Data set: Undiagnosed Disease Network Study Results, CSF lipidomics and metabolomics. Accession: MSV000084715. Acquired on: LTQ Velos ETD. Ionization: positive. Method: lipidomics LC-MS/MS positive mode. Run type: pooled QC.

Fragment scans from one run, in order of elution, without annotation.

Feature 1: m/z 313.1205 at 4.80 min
Ion m/z	83.0575	151.0896	169.1266	174.9929	181.1191	207.2169	225.1361	227.0426	231.0470	239.1561	243.1508	253.1351	255.1667	257.0007	267.1886	271.0852	277.1886	281.2246	283.0896	285.1372	294.1866	295.1431
abundance	61	1	2	27	2	1	2	7	4	3	2	4	2	100	5	3	2	2	3	2	2	15

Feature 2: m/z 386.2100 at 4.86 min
Ion m/z	102.0237	181.1260	182.1570	197.1883	254.1995	311.0819	324.2867	325.2778	326.3353	328.1674	330.1119	331.1207	336.2339	340.1887	341.1480	342.0067	350.2346	351.2556	354.2566	358.7595	368.1735	369.2277
abundance	2	2	3	2	2	2	2	3	3	2	2	4	2	2	7	3	5	9	4	2	22	100

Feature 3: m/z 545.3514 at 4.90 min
Ion m/z	297.0421	339.1002	355.2576	357.2517	391.2721	415.3870	425.2168	450.1967	455.2698	457.0492	475.1705	485.1478	486.1551	487.2112	489.0950	501.1614	503.2091	510.3283	513.3862	527.1834	528.3183	536.6071
abundance	13	12	20	16	13	17	19	11	14	20	25	80	19	56	39	20	16	12	16	100	48	33

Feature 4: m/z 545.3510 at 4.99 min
Ion m/z	357.2226	371.2127	405.3364	415.2654	450.1149	471.1927	485.2691	487.2479	488.3107	489.1458	499.5456	500.3589	501.3715	503.3557	509.2497	510.3194	513.1870	515.2153	527.2971	528.3388	536.2144	540.1898
abundance	19	12	14	22	48	31	51	46	17	100	14	13	23	16	27	18	24	12	86	43	17	14

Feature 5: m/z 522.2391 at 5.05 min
Ion m/z	303.2108	390.7718	392.3645	421.7423	437.2826	449.1428	451.0085	459.3378	462.2423	463.1745	464.2625	466.2812	468.3240	487.2109	505.0210	505.9547	513.0803	513.9344	516.2238	517.1373
abundance	1	1	1	1	1	100	2	2	2	2	2	11	1	2	60	2	2	1	3	2

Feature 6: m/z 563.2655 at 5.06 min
Ion m/z	123.1157	357.1921	433.3548	448.9660	459.1929	460.1089	475.2576	481.0008	500.0284	503.3109	504.3744	505.5005	507.2582	517.3784	519.2429	527.4206	531.4730	535.3820	545.3208	546.2803	555.0235	557.1215
abundance	3	3	4	3	3	3	5	3	4	14	3	8	100	3	4	8	3	4	17	6	5	3

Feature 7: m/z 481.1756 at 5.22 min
Ion m/z	151.0159	165.0316	181.0267	189.0317	195.0424	245.0947	283.1107	301.1572	313.1212	369.0511	369.1834	425.1140	481.1764
abundance	2	3	25	14	18	36	1	2	4	12	4	100	27

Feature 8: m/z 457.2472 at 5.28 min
Ion m/z	99.9401	123.0415	132.1467	156.1388	157.1417	200.7771	219.1390	251.1433	253.1417	254.8994	267.1220	325.1635	333.3947	399.2158	426.8537	457.2452
abundance	4	6	5	100	16	4	5	4	5	4	6	12	4	5	6	36

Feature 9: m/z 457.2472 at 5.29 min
Ion m/z	156.1434	253.1772	255.2292	267.2089	309.2872	311.1672	325.1253	327.1881	369.0919	372.1353	383.1991	397.1440	399.2166	401.2515	413.2208	414.7029	420.9713	425.4319	429.2520	439.1560	440.2686	457.2512
abundance	20	10	5	8	6	6	15	13	8	7	6	27	15	6	13	5	8	9	5	55	16	100

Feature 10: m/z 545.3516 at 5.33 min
Ion m/z	209.2294	245.1371	269.2313	271.7744	287.1758	322.8460	365.9901	413.0529	419.1837	443.2188	457.1853	460.2918	463.2982	468.4218	485.2057	487.5587	489.1021	513.3753	514.8005	527.3585	528.2320	536.5331
abundance	13	21	19	17	14	20	24	27	32	20	44	14	19	49	71	25	37	21	27	48	30	100

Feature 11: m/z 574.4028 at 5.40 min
Ion m/z	321.8204	366.1912	444.3326	457.2189	471.1753	497.3231	502.5075	512.7697	514.1605	515.0699	516.2660	527.4410	531.0098	539.3298	542.3633	548.5137	555.7185	556.4954	557.2557	562.5413	565.4314	566.4971
abundance	3	3	3	3	3	11	3	3	8	6	4	7	4	20	3	4	7	16	33	3	100	5

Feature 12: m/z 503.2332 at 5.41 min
Ion m/z	165.0316	217.0997	297.1266	315.1369	353.1890	371.2000	391.1082	446.1591	447.1713	503.2336
abundance	1	20	1	1	8	2	1	1	28	100

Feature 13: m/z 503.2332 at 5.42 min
Ion m/z	217.0587	353.1480	371.1795	447.0986	447.7524	485.2274	486.3149	497.1821
abundance	13	11	2	100	5	4	4	1

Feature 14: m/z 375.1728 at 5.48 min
Ion m/z	263.0478	319.1105	375.1738
abundance	48	100	61

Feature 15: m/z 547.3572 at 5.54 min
Ion m/z	328.2438	339.0856	387.2551	403.3244	417.3597	443.2039	459.2953	469.2255	471.3131	473.3911	474.8863	485.3342	487.2176	488.3012	489.2114	503.2372	511.3014	529.3338	530.4516	538.1530	538.9806	541.0607
abundance	4	5	6	4	4	3	5	4	5	5	5	4	59	16	14	9	8	100	72	47	20	4

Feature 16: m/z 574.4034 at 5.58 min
Ion m/z	219.2241	365.3392	366.8098	458.2142	471.2429	480.7422	487.2772	489.3108	496.3972	497.3909	512.3934	514.2001	515.3091	532.2430	539.3385	542.4401	548.3495	555.6010	556.4781	557.4280	565.2930	568.6156
abundance	5	5	10	8	6	6	19	5	8	25	10	11	8	5	25	5	5	23	78	100	13	10

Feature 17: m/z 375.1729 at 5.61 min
Ion m/z	263.0478	319.1104	375.1737
abundance	47	100	61

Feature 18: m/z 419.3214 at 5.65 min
Ion m/z	95.0855	133.0844	134.0909	136.1062	149.0795	150.0859	162.1111	163.1174	190.0840	190.1059	191.0903	191.1130	192.0963	208.1166	209.1230	372.3100	373.3165
abundance	2	4	3	1	2	3	23	44	6	2	88	2	100	4	63	4	7

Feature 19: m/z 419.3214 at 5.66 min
Ion m/z	133.0599	162.1082	163.1104	190.1098	191.0887	192.0783	208.2585	209.0922	372.3062	373.3044	399.4716	400.3033	401.2766	402.2732
abundance	1	3	5	2	14	12	11	100	7	10	2	16	27	1

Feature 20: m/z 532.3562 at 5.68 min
Ion m/z	319.1108	375.1734	431.2358	487.2990
abundance	4	100	86	31

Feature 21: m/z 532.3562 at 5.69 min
Ion m/z	375.2116	431.2354	487.2826	487.9943	515.3049
abundance	1	20	100	3	1

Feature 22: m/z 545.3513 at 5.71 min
Ion m/z	325.0666	345.1748	353.2368	355.2195	361.3083	383.0319	388.9392	397.3105	412.2220	415.0500	416.2614	481.1516	485.2851	487.3233	501.0341	509.2712	510.6805	511.2855	527.3171	528.4420	536.8075	543.3745
abundance	27	15	23	23	19	13	28	15	23	26	24	17	100	44	13	14	18	18	41	22	25	21

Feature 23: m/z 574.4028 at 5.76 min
Ion m/z	287.1437	369.3804	386.3052	416.4354	479.3758	487.5966	489.4739	497.3985	499.4133	511.3608	513.3849	515.3289	516.5790	525.0285	539.3618	542.4129	545.7124	553.6747	555.4921	556.4677	557.3808	565.3733
abundance	2	2	2	3	3	4	2	9	3	2	4	2	4	4	10	2	2	2	6	100	63	5

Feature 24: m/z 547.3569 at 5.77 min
Ion m/z	397.0825	475.1687	475.9951	486.7448	487.4365	488.3752	489.3169	512.2121	528.4242	529.3627	530.4363	538.2303	538.8914
abundance	1	9	1	1	8	2	2	1	1	10	10	100	32

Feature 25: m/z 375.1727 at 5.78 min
Ion m/z	263.0478	319.1105	375.1738
abundance	45	100	60

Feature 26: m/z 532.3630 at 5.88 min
Ion m/z	321.3040	403.2901	431.3048	487.3089	515.3775	516.1385
abundance	1	3	11	51	100	2

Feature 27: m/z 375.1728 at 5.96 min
Ion m/z	263.0477	319.1104	375.1736
abundance	47	100	59

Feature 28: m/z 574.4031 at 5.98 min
Ion m/z	195.1087	271.1721	330.2696	346.2813	361.8887	384.2638	427.2902	459.3498	481.0388	481.9960	487.2813	488.2581	497.2779	507.2453	514.4207	515.3480	518.1752	530.4319	539.1506	548.4640	555.8671	557.3010
abundance	9	7	8	10	7	8	13	11	100	10	23	10	18	9	10	21	9	13	28	14	18	41

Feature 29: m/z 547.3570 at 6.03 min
Ion m/z	177.1340	313.2425	327.2457	361.3559	415.2987	445.2937	458.7068	459.3409	487.2749	488.3959	489.3139	503.3232	504.2515	505.2304	511.0708	512.2048	517.4570	528.1728	529.4463	530.3915	538.3065	539.0223
abundance	3	3	3	3	5	6	3	6	62	22	11	5	5	4	3	5	4	3	70	100	22	15

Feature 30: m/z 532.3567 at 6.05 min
Ion m/z	375.1988	403.2574	431.1485	487.2478	487.9673	497.2944	515.3010
abundance	1	2	20	98	5	1	100

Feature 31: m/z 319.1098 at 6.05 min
Ion m/z	261.1861	263.0475	273.2223	301.2172	319.1104
abundance	5	100	2	4	36

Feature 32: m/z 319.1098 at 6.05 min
Ion m/z	231.2247	233.0560	241.2824	255.2770	259.2098	261.1933	263.0303	273.2917	283.2443	291.2349	301.1846	302.2971
abundance	2	2	1	1	4	16	100	5	4	2	40	2

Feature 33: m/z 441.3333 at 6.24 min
Ion m/z	181.2033	251.2007	269.2043	295.2478	309.1784	311.0968	315.2389	325.2625	334.0465	334.8665	353.3304	367.2851	381.1347	383.1881	387.2692	395.3671	397.1588	405.3186	409.3508	423.2367	424.1884	432.6897
abundance	8	11	10	7	15	14	35	9	35	13	21	13	42	18	6	17	9	16	20	100	24	10

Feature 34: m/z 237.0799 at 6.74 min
Ion m/z	104.1347	109.1325	123.0637	137.0940	149.1545	151.1241	152.1531	153.1691	161.1420	163.0726	173.1925	177.1942	179.0740	191.1834	194.0877	195.1218	201.1636	209.1002	218.2108	219.1255	220.1876	237.0765
abundance	17	5	8	7	5	4	8	4	5	5	6	14	21	13	12	16	8	13	5	100	10	96

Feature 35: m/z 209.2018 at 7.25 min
Ion m/z	107.1229	109.1242	110.1504	111.0989	119.1405	123.0882	124.1410	125.1445	135.1359	139.1841	140.1842	149.0309	151.1700	152.1682	153.1575	163.1813	167.0729	177.2169	181.1101	182.1764	191.1311	192.2442
abundance	2	3	1	3	1	2	3	3	7	15	1	36	10	12	11	11	33	3	10	42	100	15

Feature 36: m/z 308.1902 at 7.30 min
Ion m/z	102.0625	129.0503	143.1640	144.1564	159.0892	164.1194	171.1899	176.0628	180.0247	205.2480	208.2511	218.1320	248.1833	249.2561	267.1355	272.0646	273.1297	280.2783	285.1732	289.2780	290.2569	291.3182
abundance	4	16	2	1	1	2	18	36	1	2	3	25	1	1	100	11	2	1	16	5	73	7

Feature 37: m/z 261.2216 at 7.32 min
Ion m/z	95.0835	121.0733	131.0520	133.0665	135.0760	137.1036	145.1896	147.0921	149.1189	153.1553	159.0714	161.1180	163.1567	173.1161	175.2203	177.1981	187.1252	201.1363	203.1286	215.0971	233.2086	243.1961
abundance	2	6	2	2	10	3	4	6	14	2	4	8	15	8	4	7	6	5	2	5	5	100

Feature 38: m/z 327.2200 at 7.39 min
Ion m/z	98.9755	181.0840	214.0860	215.0712	266.1799	267.1641	268.1676	284.1909	285.1746	286.1780
abundance	14	1	1	2	5	100	26	3	44	11

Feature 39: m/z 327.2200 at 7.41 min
Ion m/z	133.1446	177.2044	197.0079	213.1734	221.1802	239.1706	251.0260	253.3102	265.1361	267.2090	268.1826	269.1217	281.2230	283.2753	285.1073	286.2355	291.3032	295.2735	299.3085	309.1866	310.3453	327.2183
abundance	6	3	4	2	2	4	4	7	2	100	25	3	3	2	13	3	3	2	3	22	4	71

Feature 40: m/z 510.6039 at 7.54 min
Ion m/z	133.0845	134.0908	136.1063	149.0795	150.0857	162.1113	163.1174	164.1236	165.1282	173.0791	190.0841	191.0903	191.1122	192.0964	192.1169	193.1024	209.1233	210.1294	211.1339	510.6039
abundance	5	4	2	1	3	9	48	32	1	1	2	40	2	100	2	36	3	70	3	2

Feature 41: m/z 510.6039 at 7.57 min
Ion m/z	133.0822	134.0379	149.1158	150.0840	162.1276	163.0964	164.0986	190.0706	191.0823	192.0694	193.0524	209.1649	210.0986	211.0773	389.4574	425.1627	450.2040	462.7005	490.6802	491.5889	492.5790	493.4122
abundance	1	1	2	2	4	13	3	1	16	36	14	6	100	6	2	1	2	2	4	43	65	7

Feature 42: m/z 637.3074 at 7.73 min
Ion m/z	526.4083	528.4538	581.2955	582.0229
abundance	28	2	100	60

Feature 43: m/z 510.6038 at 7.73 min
Ion m/z	133.0847	134.0909	136.1066	149.0796	150.0860	162.1114	163.1176	164.1237	165.1280	190.0842	191.0906	191.1125	192.0965	192.1183	192.1230	193.1024	194.1065	209.1236	210.1295	211.1340	255.2331	510.6058
abundance	6	5	2	1	3	9	51	35	1	2	39	2	100	2	2	38	1	3	77	4	2	2

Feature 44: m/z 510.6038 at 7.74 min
Ion m/z	133.1110	134.0952	149.1227	150.1538	162.1720	163.1919	164.1482	190.1958	191.1566	192.1255	193.0941	209.1813	210.1373	211.1000	462.7823	464.5571	465.2395	490.7541	491.6699	492.5699	493.2947
abundance	2	1	2	2	4	12	3	2	18	35	14	8	100	7	4	33	1	6	44	53	5

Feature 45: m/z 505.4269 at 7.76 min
Ion m/z	159.0944	188.0966	189.1131	205.2097	206.1814	385.3036	388.7191	411.3108	417.2552	431.3589	445.4137	446.3428	447.3761	449.2424	459.6711	461.5111	469.4509	473.4294	475.4857	487.4400	488.4070	496.8377
abundance	5	17	20	4	40	3	4	4	9	6	13	3	59	4	32	11	7	7	8	100	32	7

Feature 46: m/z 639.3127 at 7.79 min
Ion m/z	147.1177	239.0472	337.0255	338.0283	339.0297	393.0880	394.0914	395.0931	470.1219	471.1234	525.1787	526.1854	527.1882	581.2482	582.2488	583.2512	639.3152
abundance	1	1	3	3	2	5	9	7	2	2	3	17	30	2	27	100	15

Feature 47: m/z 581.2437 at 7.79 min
Ion m/z	147.1177	189.1649	227.0480	239.0481	283.1108	295.1111	337.0257	338.0292	393.0887	394.0919	413.0576	469.1200	470.1233	525.1827	526.1861	581.2463
abundance	6	2	1	7	1	4	36	3	52	7	1	21	4	90	21	100

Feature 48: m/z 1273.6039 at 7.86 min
Ion m/z	103.9877	129.9975	155.0034	196.8598	210.7697	277.7924	287.7761	304.9187	312.2756	337.0242	393.0869	420.2389	525.1813	581.2447	637.3068	820.2303	989.6039	991.4864	1139.3018	1158.4602	1214.9441	1227.1776
abundance	2	2	2	2	2	2	2	2	2	4	6	3	26	100	23	2	2	2	2	2	2	2

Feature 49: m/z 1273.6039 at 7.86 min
Ion m/z	469.1477	525.1990	581.2433	637.3464
abundance	2	11	36	100

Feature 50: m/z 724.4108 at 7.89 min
Ion m/z	301.0172	353.1838	383.3905	437.1019	472.0912	482.4759	507.2562	568.3555	570.4359	572.1671	598.0179	618.4398	637.1675	638.2742	659.3754	664.3731	671.5182	678.8555	690.4378	696.4381	706.4603	707.4695
abundance	10	15	16	13	15	13	11	9	12	10	21	12	40	100	11	11	25	12	9	11	62	52

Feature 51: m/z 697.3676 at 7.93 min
Ion m/z	133.0850	222.9736	245.2365	325.3248	332.8898	402.1571	525.1617	566.8326	581.2437	583.2220	617.0977	628.0675	637.3086	656.4122	659.2891	660.2935	662.9531
abundance	5	5	5	5	7	5	7	6	14	5	6	6	9	6	100	12	5

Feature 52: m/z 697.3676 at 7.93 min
Ion m/z	593.6907	625.9257	637.3073	638.2955	658.6554	659.2748	660.2973	678.3912	679.3635	680.3826	688.2534	688.9374
abundance	1	9	100	9	3	33	11	1	2	1	8	9

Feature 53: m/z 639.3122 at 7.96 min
Ion m/z	337.0258	338.0287	339.0293	393.0878	394.0910	395.0925	470.1241	471.1232	525.1763	526.1852	527.1874	582.2482	583.2505	639.3141
abundance	3	3	2	6	8	7	2	3	3	14	32	22	100	16

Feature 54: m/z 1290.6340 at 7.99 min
Ion m/z	593.5175	594.5270	636.4921	653.7429	654.5516	741.5748	797.2073	897.2645	941.9818	971.9583	1030.8674	1102.0527	1104.2928	1148.4733	1230.1404	1230.7976	1246.3149	1260.5063	1269.4036	1272.8662	1279.3982	1290.6460
abundance	20	29	22	35	57	38	17	17	23	39	42	18	36	18	44	42	23	26	41	46	100	26

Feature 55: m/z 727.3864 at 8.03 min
Ion m/z	183.9574	359.6878	369.1842	370.1870	396.7105	465.1277	492.4474	525.1698	537.7518	557.2061	581.7054	613.2709	614.2739	627.2061	669.3343	670.3377	727.3874
abundance	1	1	15	1	1	1	1	2	1	6	1	42	7	1	100	18	22

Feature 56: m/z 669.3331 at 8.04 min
Ion m/z	181.0270	189.0321	227.0482	241.0639	245.0952	257.0586	283.1109	297.1266	313.1217	314.1255	327.1374	339.1739	353.1897	369.1847	370.1877	383.2003	501.1471	557.2092	558.2127	613.2724	614.2767	669.3358
abundance	24	4	4	2	9	2	14	2	35	3	2	3	3	100	13	4	4	51	9	73	17	29

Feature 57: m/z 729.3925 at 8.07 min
Ion m/z	121.1527	126.0435	274.0396	313.1140	325.9361	351.0884	362.4114	369.1852	370.1874	469.0950	535.2524	558.2175	559.2083	613.2694	614.2739	615.2772	669.3315	669.4515	670.3370	671.3401	699.7383	729.3948
abundance	2	3	2	2	2	2	2	8	8	3	2	4	4	14	42	20	15	2	100	60	2	24

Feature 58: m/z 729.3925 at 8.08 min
Ion m/z	669.4608	670.3940	671.3708
abundance	20	100	18

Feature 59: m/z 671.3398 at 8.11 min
Ion m/z	181.0267	182.0301	189.0318	227.0475	245.0949	246.0980	283.1104	284.1137	313.1212	314.1247	315.1265	369.1842	370.1873	371.1900	502.1508	557.2087	558.2121	559.2147	613.2700	614.2750	615.2773	671.3404
abundance	24	6	4	3	8	5	11	8	24	22	6	65	93	32	4	14	58	32	12	100	69	42

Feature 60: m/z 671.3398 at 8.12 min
Ion m/z	369.1989	370.2110	371.2078	557.2278	558.2228	559.2188	613.7406	614.4257	615.2357	671.3478
abundance	4	5	1	1	5	2	25	100	25	4

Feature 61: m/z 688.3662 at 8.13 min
Ion m/z	106.1196	119.0228	133.0863	136.9952	184.0739	233.2333	238.2003	319.2322	474.8503	636.6732	652.4864	658.4810
abundance	20	19	42	21	100	20	17	21	20	21	22	22

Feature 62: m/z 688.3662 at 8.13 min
Ion m/z	600.4310	645.3692	649.6572	653.4709	670.5661	671.3600	679.6423
abundance	1	1	1	1	9	100	1

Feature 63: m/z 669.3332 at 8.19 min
Ion m/z	175.0165	181.0266	189.0318	227.0474	231.0788	239.0473	241.0635	245.0946	257.0583	283.1101	295.1104	297.1263	313.1210	327.1362	339.1727	353.1893	369.1839	383.2000	501.1459	557.2078	613.2709	669.3342
abundance	1	17	3	3	1	1	1	7	1	11	1	1	29	2	3	3	100	3	4	54	99	47
